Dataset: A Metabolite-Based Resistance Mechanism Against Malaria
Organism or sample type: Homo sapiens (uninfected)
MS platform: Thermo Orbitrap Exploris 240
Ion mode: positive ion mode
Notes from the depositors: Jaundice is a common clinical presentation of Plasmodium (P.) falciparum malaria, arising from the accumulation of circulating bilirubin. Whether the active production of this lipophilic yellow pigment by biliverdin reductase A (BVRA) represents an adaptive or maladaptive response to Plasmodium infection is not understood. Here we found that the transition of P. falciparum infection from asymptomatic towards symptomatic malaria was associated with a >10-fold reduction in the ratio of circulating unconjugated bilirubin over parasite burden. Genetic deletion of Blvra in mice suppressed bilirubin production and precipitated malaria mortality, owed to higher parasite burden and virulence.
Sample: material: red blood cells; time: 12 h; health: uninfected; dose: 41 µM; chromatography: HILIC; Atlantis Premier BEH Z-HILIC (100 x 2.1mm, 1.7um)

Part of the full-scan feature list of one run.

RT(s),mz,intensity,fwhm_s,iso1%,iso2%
265,171.149,2.5e5,6,-,-
268,260.124,7.0e4,20,-,-
269,184.985,2.8e5,47,-,-
269,365.127,1.2e5,37,17,-
271,111.055,7.2e4,59,-,-
272,194.117,1.9e5,6,-,-
272,102.128,1.7e5,44,-,-
273,171.149,2.6e5,7,-,-
273,72.081,1.2e5,36,-,-
276,118.086,3.0e5,54,-,-
278,186.149,3.1e5,13,-,-
279,195.122,5.1e5,76,-,-
279,76.039,2.2e5,6,-,-
279,707.490,1.0e5,63,-,-
281,246.090,2.9e5,20,-,-
281,205.120,1.5e5,6,-,-
281,188.128,1.4e5,83,-,-
283,100.112,1.3e5,57,-,-
285,171.149,2.9e5,13,-,-
285,173.109,1.9e5,9,-,-
285,166.081,7.7e4,17,-,-
286,152.056,3.2e5,6,-,-
286,166.092,6.4e4,20,-,-
286,184.144,5.9e4,61,-,-
287,106.086,3.6e5,4,-,-
287,198.160,6.9e4,32,-,-
287,205.120,2.7e5,6,-,-
288,190.013,6.2e5,6,10,-
289,133.105,6.0e5,3,-,-
289,302.116,3.3e5,18,15,-
289,281.149,2.0e5,15,-,-
289,172.111,6.1e4,16,-,-
289,268.011,6.1e4,13,-,-
289,387.084,5.5e4,17,-,-
290,787.275,1.0e5,17,-,-
290,190.144,7.5e4,16,-,-
290,663.453,7.1e4,45,-,-
290,336.170,6.6e4,25,-,-
291,166.091,1.5e5,18,-,-
291,100.112,1.1e5,5,-,-
291,155.080,8.6e4,15,-,-
291,263.139,7.3e4,19,-,-
291,520.332,5.3e4,75,-,-
292,204.115,3.9e5,10,-,-
292,184.985,3.2e5,104,-,-
292,174.038,3.2e5,14,-,-
292,781.254,2.7e5,17,61,-
292,167.083,9.7e4,9,-,-
292,196.094,9.3e4,16,-,-
292,204.077,6.4e4,18,-,-
293,200.128,4.8e5,11,-,-
293,152.056,4.3e5,10,9,-
293,103.054,5.9e4,8,-,-
294,137.071,3.7e5,17,-,-
294,171.103,3.5e5,18,-,-
294,204.112,2.2e5,15,-,-
294,132.098,2.0e5,12,-,-
294,149.059,1.5e5,17,-,-
294,495.342,1.0e5,18,-,-
294,293.136,8.2e4,22,-,-
294,226.180,6.0e4,28,-,-
295,131.049,8.0e4,18,-,-
295,114.055,5.7e4,19,-,-
296,166.081,1.7e5,13,-,-
296,224.128,1.7e5,16,-,-
296,204.163,1.5e5,16,-,-
296,172.101,8.9e4,10,-,-
296,244.190,7.4e4,52,-,-
296,210.050,6.6e4,18,-,-
296,125.097,5.8e4,12,-,-
296,193.126,5.7e4,42,-,-
296,619.163,5.5e4,27,45,-
297,205.120,6.7e5,9,7,-
297,204.084,1.8e5,10,-,-
297,204.106,1.2e5,13,-,-
298,243.170,1.0e5,21,-,-
298,107.089,5.6e4,14,-,-
299,85.028,2.8e5,32,-,-
299,145.049,2.0e5,26,-,-
299,407.238,1.5e5,10,-,-
299,162.112,8.0e4,20,-,-
299,226.105,6.9e4,18,-,-
299,187.126,6.1e4,27,-,-
299,102.091,5.6e4,24,-,-
299,205.120,5.6e5,10,-,-
299,151.096,7.0e4,35,-,-
300,158.117,4.2e5,19,-,-
301,60.044,5.0e5,17,-,-
301,204.132,3.6e5,17,-,-
301,102.090,8.3e4,10,-,-
301,133.108,6.2e4,9,-,-
301,190.979,5.4e4,46,-,-
301,70.065,5.4e4,9,-,-
301,206.024,5.2e4,46,-,-
302,85.028,1.7e5,17,-,-
302,186.981,1.3e5,119,-,-
302,85.027,1.3e5,30,-,-
302,64.016,1.2e5,17,-,-
302,120.102,8.0e4,17,-,-
302,353.100,6.8e4,17,-,-
